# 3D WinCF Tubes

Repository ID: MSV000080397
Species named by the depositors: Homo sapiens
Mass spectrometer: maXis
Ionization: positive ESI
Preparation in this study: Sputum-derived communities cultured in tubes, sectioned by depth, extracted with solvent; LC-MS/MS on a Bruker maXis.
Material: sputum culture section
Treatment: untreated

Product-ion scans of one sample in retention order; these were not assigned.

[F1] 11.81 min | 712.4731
[120.9664, 11] [143.9987, 10] [164.0041, 10] [187.1498, 13] [189.1676, 10] [203.1273, 12] [205.1124, 12] [299.0432, 11] [301.1576, 13] [313.0358, 11]
[415.2662, 12] [486.2747, 12] [574.7690, 17] [575.4846, 10] [575.5166, 20] [576.4944, 100] [577.5094, 25] [578.4972, 20] [592.5144, 12] [643.5422, 10]
[667.6206, 11] [695.5971, 10]

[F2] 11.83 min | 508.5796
[184.8911, 9] [185.8871, 10] [197.2126, 9] [228.2224, 10] [266.2777, 10] [268.2992, 9] [269.2964, 10] [270.3250, 9] [274.2842, 9] [282.3299, 10]
[283.2570, 9] [285.3015, 10] [293.2037, 9] [312.3218, 12] [426.1927, 9] [438.3847, 10] [442.9875, 11] [447.2947, 10] [471.3763, 11] [506.3249, 9]
[506.5659, 9] [508.5827, 100]

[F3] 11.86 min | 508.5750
[210.1125, 14] [212.2328, 12] [221.0952, 14] [226.2502, 12] [229.2381, 17] [240.2657, 13] [250.2489, 18] [255.2896, 16] [256.2646, 31] [281.1707, 12]
[284.3025, 12] [410.6637, 14] [418.3897, 14] [426.1959, 12] [427.2348, 13] [428.9705, 15] [435.9981, 14] [462.1335, 13] [463.3736, 12] [470.3859, 13]
[492.5395, 12] [508.5769, 100]

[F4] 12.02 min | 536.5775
[81.0657, 8] [109.1011, 10] [141.1622, 7] [175.9552, 7] [201.1319, 7] [229.1244, 7] [242.2487, 10] [254.2841, 9] [269.3000, 9] [282.2806, 19]
[282.3215, 8] [283.2788, 8] [284.2912, 18] [285.2888, 7] [306.1072, 10] [328.3164, 7] [330.8389, 7] [336.3539, 9] [354.3800, 8] [533.3627, 8]
[533.4866, 8] [536.5781, 100]

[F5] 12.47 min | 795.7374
[195.0057, 8] [199.1216, 12] [254.0474, 7] [260.1638, 100] [261.1679, 19] [276.1747, 8] [311.3013, 8] [342.7426, 7] [477.0225, 9] [516.9331, 8]
[560.5035, 16] [561.5173, 12] [605.5344, 8] [651.5179, 8] [655.5908, 8] [666.4803, 19] [667.4727, 9] [667.5137, 13] [727.5583, 8] [792.4911, 10]
[793.4896, 11] [793.5865, 7]

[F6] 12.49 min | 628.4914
[90.9742, 9] [158.0366, 8] [158.9650, 8] [176.0583, 7] [179.1738, 9] [252.9743, 9] [255.1447, 7] [265.2706, 7] [266.2719, 8] [283.2592, 7]
[323.3043, 7] [351.1547, 8] [356.2878, 7] [374.2296, 8] [384.3725, 8] [458.4041, 8] [560.5042, 100] [561.5067, 40] [562.5112, 11] [566.5557, 7]
[599.3523, 8] [626.5117, 8]

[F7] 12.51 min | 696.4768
[133.0951, 9] [200.9518, 8] [278.2232, 9] [286.1841, 9] [298.0132, 9] [311.2952, 14] [353.9167, 11] [364.1881, 9] [378.3478, 11] [425.0742, 9]
[495.4710, 10] [534.2820, 12] [542.5430, 9] [560.3038, 10] [560.5042, 100] [561.5028, 59] [561.5498, 12] [562.5070, 14] [563.4917, 11] [631.5004, 9]
[635.6210, 8] [692.5917, 8]

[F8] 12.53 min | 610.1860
[147.0628, 19] [149.0504, 10] [213.8267, 10] [221.0861, 36] [235.2311, 11] [239.0929, 60] [240.0938, 10] [266.9987, 12] [281.0486, 16] [285.0107, 33]
[299.0624, 26] [300.0571, 28] [301.0616, 11] [344.9738, 10] [355.0726, 100] [356.0726, 45] [357.0681, 13] [359.0374, 14] [373.0861, 17] [380.3419, 10]
[415.0385, 16] [419.0018, 12]

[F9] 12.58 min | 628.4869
[89.0624, 3] [162.9973, 3] [216.9182, 3] [283.2715, 2] [327.2072, 2] [341.2928, 2] [366.2116, 2] [375.2750, 3] [422.8175, 2] [451.3520, 2]
[464.2774, 2] [472.0408, 3] [496.5450, 2] [501.7233, 3] [542.5010, 2] [559.1120, 2] [560.1136, 3] [560.5023, 100] [561.1020, 2] [561.5041, 30]
[562.5054, 14] [591.4778, 2]

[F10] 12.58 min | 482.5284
[113.1344, 10] [183.1409, 10] [210.2280, 10] [226.2502, 31] [227.2544, 10] [230.2507, 10] [240.2690, 11] [254.2825, 22] [258.2787, 11] [282.3103, 11]
[283.1812, 9] [286.3208, 10] [310.3469, 10] [330.8707, 13] [337.1010, 10] [443.2339, 10] [464.5167, 29] [465.0016, 9] [465.6576, 11] [480.4435, 10]
[480.5458, 64] [482.5305, 100]

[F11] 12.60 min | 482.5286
[85.1039, 12] [176.0663, 9] [200.1936, 10] [226.2534, 12] [227.2572, 11] [230.2478, 22] [239.1546, 9] [254.2844, 42] [255.2895, 14] [258.2854, 8]
[268.2953, 9] [272.1971, 10] [282.3131, 24] [284.3060, 8] [292.0367, 8] [396.2106, 8] [417.2925, 10] [464.5219, 14] [465.5112, 10] [470.3272, 8]
[480.5466, 70] [482.5292, 100]

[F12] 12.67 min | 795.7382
[87.0539, 6] [101.0639, 6] [107.9727, 6] [184.8837, 6] [209.8603, 6] [216.9251, 6] [232.1561, 6] [258.0076, 5] [258.1540, 11] [260.0648, 6]
[260.1646, 100] [260.2700, 6] [261.1667, 22] [274.1899, 6] [560.5054, 11] [561.5133, 9] [626.5176, 6] [629.2571, 5] [666.4827, 6] [725.5568, 9]
[726.5802, 7] [727.5879, 6]
